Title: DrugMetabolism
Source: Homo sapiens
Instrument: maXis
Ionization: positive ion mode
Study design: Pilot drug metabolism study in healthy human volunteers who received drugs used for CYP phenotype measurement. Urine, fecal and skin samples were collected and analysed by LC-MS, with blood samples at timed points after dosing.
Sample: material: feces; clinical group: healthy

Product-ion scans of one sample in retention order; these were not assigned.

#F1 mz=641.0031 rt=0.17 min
1. 640.997,100
2. 581.992,88
3. 398.044,80
4. 602.011,80
5. 546.077,76
6. 548.536,76
7. 399.048,73
8. 244.923,63
9. 523.866,61
10. 415.974,59
11. 513.435,56
12. 521.006,56
13. 542.794,56
14. 241.967,54
15. 345.424,54
16. 385.011,54
17. 409.065,49
18. 601.969,46
19. 228.912,44
20. 319.134,44
21. 343.879,44
22. 508.912,44

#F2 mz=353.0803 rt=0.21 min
1. 353.081,100
2. 216.958,21
3. 219.031,16
4. 198.943,15
5. 234.950,11
6. 351.031,10
7. 231.052,9
8. 130.085,9
9. 243.102,8
10. 351.187,8
11. 193.083,7
12. 300.909,7
13. 338.023,7
14. 166.959,7
15. 183.046,7
16. 252.961,7
17. 314.949,7
18. 331.957,7
19. 192.934,7
20. 286.935,7
21. 245.009,6
22. 328.884,6

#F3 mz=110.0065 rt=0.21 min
1. 100.022,100
2. 86.991,46
3. 104.998,44
4. 82.009,42
5. 105.019,26
6. 101.024,21
7. 101.002,15
8. 86.938,14

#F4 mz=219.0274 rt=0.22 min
1. 219.028,100
2. 200.045,24
3. 201.084,16
4. 177.017,15
5. 191.036,13
6. 159.012,11
7. 147.015,9
8. 137.987,8
9. 84.076,7
10. 209.049,6
11. 152.030,6
12. 195.046,5
13. 175.027,5
14. 143.999,5
15. 196.028,5
16. 203.102,5
17. 209.096,5
18. 154.090,5
19. 214.987,5
20. 216.042,5
21. 186.091,4
22. 192.013,4

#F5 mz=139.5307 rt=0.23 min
1. 121.036,100
2. 137.029,98
3. 84.078,60
4. 123.054,57
5. 95.058,38
6. 101.008,36
7. 97.029,31
8. 82.010,29
9. 133.010,28
10. 119.016,22
11. 96.047,22
12. 86.012,19
13. 111.038,17
14. 128.988,17
15. 98.974,15
16. 124.051,14

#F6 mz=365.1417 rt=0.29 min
1. 365.136,100
2. 212.876,4
3. 101.982,3
4. 249.056,2
5. 191.077,2
6. 225.057,2
7. 247.075,2
8. 291.078,2
9. 323.098,2
10. 321.160,2
11. 343.060,2

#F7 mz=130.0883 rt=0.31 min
1. 130.086,100
2. 84.076,18
3. 106.077,5
4. 85.081,4
5. 83.889,3
6. 84.037,3
7. 86.094,3

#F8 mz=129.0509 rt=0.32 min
1. 129.051,100
2. 101.057,8
3. 84.041,6
4. 105.065,4
5. 88.945,4
6. 112.072,3
7. 84.078,3

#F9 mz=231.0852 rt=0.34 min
1. 231.085,100
2. 86.092,8
3. 215.112,7
4. 175.115,7
5. 184.114,6
6. 88.070,6
7. 116.068,6
8. 117.052,6
9. 195.115,5
10. 185.094,5
11. 212.092,5
12. 214.066,4
13. 174.069,4
14. 186.091,4
15. 197.017,4
16. 199.109,4
17. 172.063,4
18. 172.093,4
19. 176.981,3
20. 99.079,3
21. 201.989,3
22. 167.085,3

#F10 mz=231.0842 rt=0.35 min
1. 231.085,100
2. 214.121,8
3. 198.082,6
4. 179.004,5
5. 183.043,5
6. 184.099,5
7. 208.957,5
8. 127.081,5
9. 84.043,4
10. 159.118,4
11. 188.069,4
12. 99.980,4
13. 215.101,4
14. 216.099,4
15. 118.084,4
16. 208.050,4
17. 172.100,3
18. 185.091,3
19. 190.979,3
20. 173.127,3
21. 212.090,3
22. 152.075,3

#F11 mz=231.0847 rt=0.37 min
1. 231.084,100
2. 86.093,10
3. 152.066,7
4. 127.089,6
5. 188.022,6
6. 209.074,6
7. 191.028,6
8. 87.029,5
9. 195.114,5
10. 178.051,5
11. 194.096,5
12. 128.107,5
13. 189.054,5
14. 105.030,4
15. 207.134,4
16. 228.955,4
17. 119.080,4
18. 215.107,4
19. 169.126,4
20. 158.995,4
21. 137.062,4
22. 148.989,3

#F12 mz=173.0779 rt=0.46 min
1. 173.080,100
2. 160.028,11
3. 131.930,6
4. 125.963,5
5. 138.092,5
6. 128.950,4
7. 163.028,4
8. 169.956,4
